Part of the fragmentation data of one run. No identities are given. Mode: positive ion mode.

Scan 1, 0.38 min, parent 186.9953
104.9934=100
105.0141=2
112.8960=17
123.0818=1
186.9958=23

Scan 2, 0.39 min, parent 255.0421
96.9190=5
98.9196=7
98.9750=1
112.8951=79
114.8927=100
172.8492=5
194.8978=6
195.0835=1
255.0384=86

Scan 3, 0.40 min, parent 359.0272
96.9214=2
112.8956=37
120.9622=2
136.9383=3
218.9444=2
260.7649=2
260.9214=2
260.9327=5
261.0486=5
276.1433=2
276.9009=30
277.0226=100
359.0270=24

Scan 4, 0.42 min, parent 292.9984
112.8964=42
136.9402=5
194.9000=1
210.8703=1
292.9997=100

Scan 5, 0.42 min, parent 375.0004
112.8958=21
136.9406=3
194.8954=1
276.9003=12
277.0229=9
292.0551=1
292.8745=20
292.9974=100
374.9992=21

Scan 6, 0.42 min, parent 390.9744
112.8953=31
136.9408=6
210.8743=1
234.9190=2
292.0793=2
292.8767=44
292.9979=100
308.8478=2
390.9725=12

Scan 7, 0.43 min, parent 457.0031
112.8953=26
136.9397=10
210.8750=2
218.9385=3
234.9167=3
276.9007=13
277.0234=16
277.0471=1
292.8766=37
292.9977=100
300.9443=4
316.9207=1
334.8863=2
359.0284=5
374.9993=7
457.0008=32

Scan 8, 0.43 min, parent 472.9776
112.8961=22
136.9395=9
218.9408=4
276.9029=5
277.0271=3
292.8748=37
292.9962=100
308.8450=4
316.9164=5
374.8731=4
375.0049=9
390.9642=3
472.9768=22

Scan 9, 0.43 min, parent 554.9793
112.8954=30
136.9403=23
176.8729=1
202.9677=2
218.9439=14
234.9211=4
276.9032=19
277.0220=7
277.0335=3
292.8739=63
292.9980=100
300.9433=7
308.8548=1
316.9222=12
318.9137=5
356.8525=4
374.8819=5
375.0020=21
390.8607=9
390.9639=4
390.9741=4
390.9927=2
414.8836=3
456.8817=45
457.0014=47
472.8604=14
472.9697=14
472.9905=2
495.0269=3
496.8851=4
554.9778=36

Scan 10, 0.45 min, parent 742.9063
112.8968=8
136.9385=18
176.8785=3
202.9651=8
218.9423=24
234.9182=17
268.8468=2
284.9641=7
292.8758=30
293.0024=34
300.9485=43
308.8486=2
316.9214=26
332.8929=13
366.9689=9
382.9440=13
390.9718=2
398.9274=10
414.9023=6
448.8140=6
464.7953=2
464.9413=6
464.9575=14
480.9100=7
480.9259=33
488.9529=2
496.8977=11
496.9071=4
546.9249=7
546.9785=9
562.9272=53
578.8743=5
644.9432=14
645.0131=10
742.8963=100

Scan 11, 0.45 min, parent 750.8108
112.8966=2
136.9380=7
147.0933=2
218.9424=14
234.9253=12
276.9026=19
292.8747=74
292.9953=100
316.9167=24
374.9988=18
390.9760=15
398.9256=45
414.9049=35
456.8893=24
472.8579=47
472.9578=6
472.9794=50
488.9470=25
488.9670=4
554.8448=31
554.9620=20
570.8289=39
570.8456=20
570.9467=7
586.8131=18
652.8290=48
652.9453=15
652.9694=36
750.8055=82

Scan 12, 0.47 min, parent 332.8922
136.9401=100
234.1718=1
234.9173=72
272.9398=2
332.8939=27

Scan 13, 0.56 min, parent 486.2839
83.0871=4
100.1122=19
105.0722=2
121.0662=1
145.1190=1
159.1422=1
267.1214=1
387.1778=6
469.3336=5
486.2844=100

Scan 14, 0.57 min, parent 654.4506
133.0843=6
147.1030=5
177.1164=2
195.0396=3
205.1404=2
251.1954=4
268.1891=8
279.1740=4
299.1442=5
387.1864=6
404.1884=2
404.2065=3
409.1620=1
410.1614=2
410.1789=4
425.1374=26
426.1320=36
427.1403=10
637.1401=5
645.9319=3
645.9633=3
648.7526=2
654.4506=100

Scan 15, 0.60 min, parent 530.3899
89.0580=7
112.0868=1
131.1048=4
133.0888=5
144.1044=1
159.1376=3
203.1610=1
470.2308=5
513.3580=28
530.3890=100

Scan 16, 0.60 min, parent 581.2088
89.0612=1
116.9669=10
133.0869=2
134.9801=5
135.1102=2
152.9820=2
195.0348=100
195.1468=2
283.1070=15
295.1119=3
409.1647=2

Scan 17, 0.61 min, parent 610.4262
59.0520=2
89.0672=7
101.0974=4
116.9705=10
133.0812=7
147.0677=4
147.0968=1
173.1149=5
195.0358=53
196.0416=14
266.9990=2
387.1858=27
484.3474=5
601.9163=23
602.4122=8
610.4291=100

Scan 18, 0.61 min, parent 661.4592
59.0488=1
133.0837=5
133.0937=2
145.1200=3
177.1081=3
293.1888=1
375.0526=4
425.1392=20
453.1779=3
652.9409=4
661.4620=100

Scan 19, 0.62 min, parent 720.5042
133.0877=1
147.1028=4
159.1384=4
415.2105=12
453.1628=6
720.5052=100

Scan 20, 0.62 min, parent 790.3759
105.0711=6
121.0646=2
129.0568=1
147.0633=2
267.1226=7
369.1704=3
387.1789=100
404.2038=55
790.3702=12

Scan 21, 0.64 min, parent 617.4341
59.0510=1
89.0634=2
101.0981=3
103.0752=1
133.0844=7
145.1252=3
147.1021=2
177.1129=4
189.1530=3
191.1253=3
203.1280=2
203.1381=1
203.1577=3
203.1703=2
205.1455=2
233.1762=1
265.1745=2
293.2043=1
381.2572=3
398.2707=1
416.2370=1
416.2729=2
437.1929=3
437.2073=2
453.1675=21
455.1754=3
608.9184=13
617.4370=100

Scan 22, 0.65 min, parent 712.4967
89.0682=7
101.0986=6
119.0863=11
133.0861=8
280.1083=3
415.1953=6
415.2183=6
417.2136=6
432.2307=19
454.1688=10
454.1961=20
455.1603=7
712.4946=100

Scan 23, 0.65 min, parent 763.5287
59.0554=1
119.0833=2
133.0884=4
221.1410=1
348.2297=1
415.2058=4
416.2067=3
437.1683=2
437.1903=10
437.2058=2
441.2358=1
453.1722=26
455.1664=6
665.2275=2
763.5266=100

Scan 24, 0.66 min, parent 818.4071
119.0864=9
135.0821=3
267.1238=1
281.1382=6
295.1203=1
387.1795=15
397.1964=2
404.2078=7
415.2113=100
432.2369=47
818.4075=15

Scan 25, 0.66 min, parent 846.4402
119.0869=12
135.0814=4
281.1390=9
295.1182=2
397.2003=2
415.2102=100
432.2372=40
846.4378=15

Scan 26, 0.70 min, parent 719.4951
59.0509=1
89.0583=1
103.0715=1
119.0855=3
133.0893=1
145.1179=2
147.0711=2
147.1036=1
177.1072=1
189.1497=2
203.1613=1
286.1365=1
287.1432=4
288.1505=6
305.2234=1
345.0506=2
415.2101=4
416.2185=7
432.2322=9
433.2436=4
434.2415=1
437.1928=10
453.1651=61
479.1293=25
479.1575=8
702.3492=6
702.4970=1
710.9933=1
719.4993=100

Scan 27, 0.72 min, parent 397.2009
91.0533=2
111.0461=4
119.0849=98
133.0647=1
133.1038=4
149.0208=10
150.0273=11
151.1015=4
199.1079=2
263.1280=9
380.2039=9
397.2057=100

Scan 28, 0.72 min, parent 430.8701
107.0830=24
119.0845=13
119.0938=34
120.0872=39
133.0655=100
135.0796=9
195.0345=83
237.0754=36
237.0895=36
279.1168=66
297.1279=20
377.2979=61
395.2810=16
414.1953=96
415.2112=80

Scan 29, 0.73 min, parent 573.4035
89.0601=2
119.0861=2
133.0827=3
135.0805=2
185.0089=2
191.1272=2
203.1610=2
221.1363=1
233.0454=1
235.0679=1
259.0624=1
307.7172=1
319.0874=2
379.1039=1
381.2365=1
437.1938=3
453.1582=20
511.1124=2
511.5352=1
513.1117=1
513.1812=100
514.2008=2
518.0082=1
564.8902=5
573.4058=44

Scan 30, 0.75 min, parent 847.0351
119.0853=13
120.0882=1
135.0797=4
281.1377=6
295.1169=1
397.2002=1
415.2104=100
416.2143=36
432.2374=42
433.2398=17

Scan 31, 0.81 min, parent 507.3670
57.0728=1
59.0522=3
59.0632=2
69.0745=2
89.0620=9
115.1127=3
116.9698=1
131.0888=1
133.0839=3
145.1163=4
147.1038=4
159.1383=4
177.1083=2
195.0352=20
293.1839=3
300.7145=4
338.1739=2
405.9619=1
498.8593=29
507.3687=100

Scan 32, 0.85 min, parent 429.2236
59.0639=7
65.0367=1
83.0496=2
91.0532=2
105.0671=4
115.0460=2
117.0689=1
119.0858=50
129.0605=1
131.0894=2
133.0634=6
133.1003=30
135.0816=1
147.0755=1
147.1166=1
149.0954=3
175.0179=2
195.0420=3
247.2373=1
257.0560=3
309.1599=2
309.1802=3
313.1208=32
314.1347=2
318.9167=1
341.0228=1
369.1802=30
383.3290=5
384.3258=6
393.2739=2
411.3216=6
412.3284=2
429.2271=100

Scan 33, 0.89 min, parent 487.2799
59.0628=23
119.0854=8
487.2812=100

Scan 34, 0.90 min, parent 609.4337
89.0606=2
116.9678=9
133.0860=1
134.9790=2
145.1242=1
147.1028=1
159.1378=2
177.1126=1
195.0358=100
203.1610=1
437.1941=1
600.9257=5
609.4362=47

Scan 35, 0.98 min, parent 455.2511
59.0629=31
119.0866=1
438.2428=1
455.2518=100

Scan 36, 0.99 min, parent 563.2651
59.0623=15
59.0716=2
116.9669=1
195.0337=14
337.0264=2
503.1125=10
563.2641=100

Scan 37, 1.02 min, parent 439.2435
101.0640=18
119.0848=100
133.0619=60
135.0824=14
161.0976=31
240.1498=9
256.8840=20
256.9662=76
318.9683=33
325.2538=22
379.1802=36
422.3471=12

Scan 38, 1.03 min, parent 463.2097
59.0629=20
59.0759=3
195.0355=1
418.2076=3
422.1819=13
446.1092=5
463.2082=100

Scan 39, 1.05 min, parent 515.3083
59.0625=23
100.1130=1
119.0864=2
515.3104=100

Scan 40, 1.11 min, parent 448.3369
57.0737=6
59.0540=20
87.0868=2
89.0620=23
101.0552=4
103.0755=6
115.1103=6
115.1179=10
147.1000=15
159.1345=10
163.1149=7
191.1312=19
203.1693=3
395.3110=15
431.2967=8
431.3276=27
439.8041=8
439.8260=75
448.3315=100

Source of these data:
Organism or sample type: Homo sapiens
Material: serum
Clinical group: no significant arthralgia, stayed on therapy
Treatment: aromatase inhibitor therapy
Method: positive mode
Time: 3 months
Title: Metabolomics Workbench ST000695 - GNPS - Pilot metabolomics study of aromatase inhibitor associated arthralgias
